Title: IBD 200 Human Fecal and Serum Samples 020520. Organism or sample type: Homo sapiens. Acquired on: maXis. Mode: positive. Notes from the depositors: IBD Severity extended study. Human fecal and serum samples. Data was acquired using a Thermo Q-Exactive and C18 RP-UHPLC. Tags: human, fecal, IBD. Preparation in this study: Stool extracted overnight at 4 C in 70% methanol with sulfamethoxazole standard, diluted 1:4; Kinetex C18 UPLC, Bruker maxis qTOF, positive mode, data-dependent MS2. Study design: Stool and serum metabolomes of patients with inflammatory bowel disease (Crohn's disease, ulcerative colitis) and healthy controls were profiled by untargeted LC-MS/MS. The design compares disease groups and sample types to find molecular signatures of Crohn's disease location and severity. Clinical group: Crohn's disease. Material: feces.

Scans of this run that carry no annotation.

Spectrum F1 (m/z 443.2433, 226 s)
440.2249 | 100
440.7262 | 69
441.2312 | 34
405.2101 | 28
305.1588 | 23
349.1806 | 23
393.2081 | 23
133.0857 | 23
177.1105 | 16
89.0587 | 14
261.1350 | 12
437.2253 | 12
136.0780 | 11
120.0813 | 11
317.1549 | 9
217.1053 | 9
418.7149 | 9
441.7361 | 8

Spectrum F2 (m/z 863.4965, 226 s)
842.5026 | 100
133.0820 | 91

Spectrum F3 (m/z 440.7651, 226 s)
133.0864 | 100
393.2055 | 45
350.1855 | 35
437.2265 | 33
317.1611 | 29
349.1840 | 28
89.0592 | 26
70.0648 | 24
438.2411 | 24
305.1578 | 22
229.1528 | 21
185.1636 | 21
375.2029 | 21
177.1093 | 20
131.0676 | 19
164.9906 | 18
439.2381 | 17
232.1236 | 17

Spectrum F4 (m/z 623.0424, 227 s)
540.0071 | 100
477.9881 | 37
558.0164 | 36
393.9725 | 17
475.9956 | 16
455.9904 | 16
541.0087 | 10
415.9724 | 9
331.9526 | 9
413.9783 | 9
351.9615 | 6
289.9428 | 5
457.9845 | 5
478.9927 | 4

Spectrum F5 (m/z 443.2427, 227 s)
443.2361 | 100
89.0587 | 9
440.7305 | 8
405.1976 | 6
441.2375 | 5
440.2262 | 4
349.1880 | 3
177.1106 | 3
185.1629 | 3
418.2082 | 3
140.0697 | 3
249.1188 | 3
70.0660 | 3
223.1665 | 2
280.1959 | 2
320.1955 | 2
286.0327 | 2

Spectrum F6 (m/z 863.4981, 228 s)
863.4860 | 100
474.9228 | 5
89.0570 | 4
95.0514 | 4

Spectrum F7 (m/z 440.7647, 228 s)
133.0853 | 100
405.2034 | 76
89.0596 | 63
381.1403 | 44
312.0973 | 38

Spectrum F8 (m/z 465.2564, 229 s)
462.2402 | 100
462.7414 | 86
349.1843 | 19
133.0837 | 18
89.0577 | 18
463.2472 | 15
393.2076 | 13
437.2411 | 10
144.0783 | 10
463.7381 | 10
449.2375 | 8
321.1334 | 7
85.0339 | 6
305.1610 | 6
378.2084 | 6
278.1180 | 6
267.1145 | 5
462.3853 | 5

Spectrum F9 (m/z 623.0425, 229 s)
540.0059 | 100
477.9902 | 30
558.0165 | 28
393.9676 | 18
455.9877 | 15
475.9937 | 13
541.0072 | 12
415.9730 | 11
413.9770 | 8
331.9510 | 7
351.9577 | 6
289.9442 | 6
353.9507 | 5

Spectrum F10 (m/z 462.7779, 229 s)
133.0851 | 100
89.0591 | 85
405.2114 | 56
177.1133 | 46
317.1553 | 37
440.2210 | 36
305.1592 | 36
438.2333 | 30
393.2093 | 30
120.0776 | 29
329.1636 | 28
123.0416 | 24
436.6984 | 24
110.0702 | 23
449.2327 | 23
221.1436 | 22

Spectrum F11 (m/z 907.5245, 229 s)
133.0838 | 100
425.1223 | 88
249.1012 | 73

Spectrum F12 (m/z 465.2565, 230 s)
462.2381 | 100
462.7385 | 77
133.0850 | 51
463.2384 | 38
361.1847 | 34
89.0580 | 33
349.1825 | 28
101.0573 | 24
217.1004 | 20
437.2302 | 20
120.0805 | 17
344.7734 | 16
305.1565 | 15
87.0403 | 14
200.1376 | 14
261.1340 | 14
159.0836 | 13

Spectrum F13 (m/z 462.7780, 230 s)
133.0853 | 100
393.2104 | 54
89.0588 | 49
350.1925 | 18
144.0767 | 17
445.2362 | 16
349.1844 | 15
336.8857 | 15
166.0878 | 15
177.1166 | 14
299.1429 | 13

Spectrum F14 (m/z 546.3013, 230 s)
543.2860 | 100
543.7816 | 52
101.0719 | 30
542.7920 | 29
133.0837 | 25
349.1907 | 22
89.0572 | 22
229.1551 | 21
544.2882 | 20

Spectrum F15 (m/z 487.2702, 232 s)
484.2529 | 100
484.7543 | 55
89.0595 | 32
177.1118 | 19
485.7578 | 17
481.2536 | 17
437.2341 | 16
133.0878 | 15
485.2496 | 15
485.3107 | 12
484.3047 | 12
180.0993 | 11
449.2320 | 10
405.2061 | 10
349.1806 | 9
166.0873 | 9
299.1441 | 9
305.1609 | 9

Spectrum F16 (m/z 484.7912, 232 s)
133.0851 | 100
89.0603 | 39
393.2090 | 37
437.2314 | 32
145.0813 | 29
167.0687 | 29
481.2655 | 28
482.2615 | 25
483.2361 | 24
120.0807 | 24
84.0811 | 23
438.2320 | 23
182.0786 | 20
217.1009 | 19
263.1099 | 19
345.1896 | 19
362.1844 | 19
361.1783 | 18

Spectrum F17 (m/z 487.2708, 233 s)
133.0855 | 100
484.2547 | 89
89.0582 | 69
177.1112 | 41
484.7597 | 28
145.0839 | 18
101.0571 | 17
437.2424 | 17
131.0737 | 17
405.2037 | 15
485.2534 | 13
195.1232 | 12
370.1870 | 12
225.1150 | 12
90.0592 | 12
110.0686 | 12
313.1401 | 12
144.0759 | 11

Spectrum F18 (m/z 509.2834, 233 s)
506.2644 | 100
507.2668 | 77
506.7685 | 72
89.0595 | 55
305.1553 | 31
133.0842 | 26
437.2398 | 18
303.1705 | 17
481.2574 | 17
177.1090 | 16
188.1017 | 15
411.1184 | 14
306.0960 | 13
306.1472 | 12
494.2626 | 11
279.1362 | 11
419.2314 | 11
438.2278 | 11

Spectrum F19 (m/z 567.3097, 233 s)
565.2941 | 100
565.8005 | 76
133.0856 | 74
177.1119 | 74
564.7881 | 61
564.2828 | 48
339.1659 | 40
120.0794 | 35
341.2215 | 33
349.1811 | 29
269.1469 | 28

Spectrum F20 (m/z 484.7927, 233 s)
133.0846 | 100
89.0582 | 96
177.1113 | 37
145.0893 | 19
101.0585 | 15
87.0431 | 13
349.1804 | 12
437.2363 | 10
463.6631 | 9
482.2599 | 9
102.0679 | 9
383.2316 | 8

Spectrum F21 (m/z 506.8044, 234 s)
133.0841 | 100
89.0591 | 55
177.1109 | 49
201.1207 | 41
437.2444 | 37
120.0807 | 35
229.1223 | 34
279.1656 | 33
393.2044 | 25
134.0901 | 25
261.1280 | 23
493.2567 | 19
132.1024 | 16
188.1019 | 16
361.1988 | 16
449.2377 | 15
173.0792 | 14
181.1017 | 14

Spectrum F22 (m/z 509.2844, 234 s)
506.2661 | 100
120.0794 | 89
279.1675 | 74
229.1186 | 57
506.7708 | 51
201.1212 | 42
72.0799 | 29
89.0586 | 29
393.2151 | 25
507.2739 | 24
481.2624 | 21
280.1767 | 19
144.0745 | 18
231.1131 | 17
133.0865 | 16
405.2061 | 16
230.1274 | 16
449.2365 | 15

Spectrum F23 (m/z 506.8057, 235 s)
229.1194 | 100
120.0794 | 100
279.1694 | 98
89.0590 | 65
201.1242 | 46
133.0878 | 34
166.0890 | 29
493.2679 | 28
177.1095 | 28
349.1779 | 23
261.1292 | 19
280.1680 | 18
262.1206 | 17
132.1084 | 17
437.2329 | 17
489.2784 | 16
173.0771 | 16
482.2646 | 16

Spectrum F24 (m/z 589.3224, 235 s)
586.3071 | 100
133.0862 | 71
587.3041 | 61
587.8093 | 58
586.0515 | 53
461.2335 | 48
393.2112 | 48
89.0586 | 46
433.2418 | 35
586.7982 | 32
87.0453 | 29
363.1766 | 28
217.1097 | 25
492.9563 | 22
120.0799 | 22
465.1507 | 22
587.3530 | 20

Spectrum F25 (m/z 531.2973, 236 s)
528.7812 | 100
528.2825 | 88
89.0592 | 57
166.0879 | 51
437.2295 | 51
133.0848 | 42
481.2618 | 40
393.2138 | 39
529.2760 | 36
157.0843 | 24
305.1586 | 24
458.9702 | 21
374.0897 | 19
177.1154 | 19
413.1835 | 19
349.1906 | 18
215.1400 | 18
464.2289 | 17

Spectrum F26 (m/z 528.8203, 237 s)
89.0587 | 100
133.0855 | 90
520.2986 | 58
177.1116 | 51
481.2602 | 41
437.2341 | 33
520.7995 | 31
393.2054 | 30
514.1925 | 23
229.1568 | 23
305.1584 | 20
194.1014 | 17
493.2616 | 16
408.1465 | 16
221.1356 | 15
225.1203 | 14
144.0755 | 14
87.0437 | 13

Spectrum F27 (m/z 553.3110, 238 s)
550.2954 | 100
550.7902 | 70
133.0843 | 60
89.0581 | 47
525.2872 | 30
349.1797 | 30
481.2612 | 25
437.2345 | 23
551.2908 | 22
393.2150 | 21
438.2440 | 21
178.1132 | 20
551.7902 | 19
303.1681 | 18
221.1365 | 18
305.1563 | 18
132.0950 | 16
498.2258 | 16

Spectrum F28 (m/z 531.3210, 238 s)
89.0589 | 100
133.0851 | 86
177.1117 | 74
528.7814 | 45
408.1548 | 29
166.0880 | 24
493.2620 | 23
188.1036 | 23
349.1819 | 22
222.0580 | 18
189.1130 | 18
146.0903 | 17
134.0873 | 16
271.1130 | 16
248.1062 | 16
328.1323 | 16
215.1414 | 15
283.1778 | 15

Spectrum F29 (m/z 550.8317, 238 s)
133.0835 | 100
525.2943 | 41
481.2668 | 39
437.2347 | 33

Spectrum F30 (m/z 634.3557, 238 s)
133.0856 | 100
631.3322 | 63
89.0587 | 59
349.1814 | 48
630.8292 | 43
631.8322 | 33
482.2730 | 21
177.1106 | 20
632.3369 | 19
243.1194 | 18
465.0721 | 14
534.0231 | 13
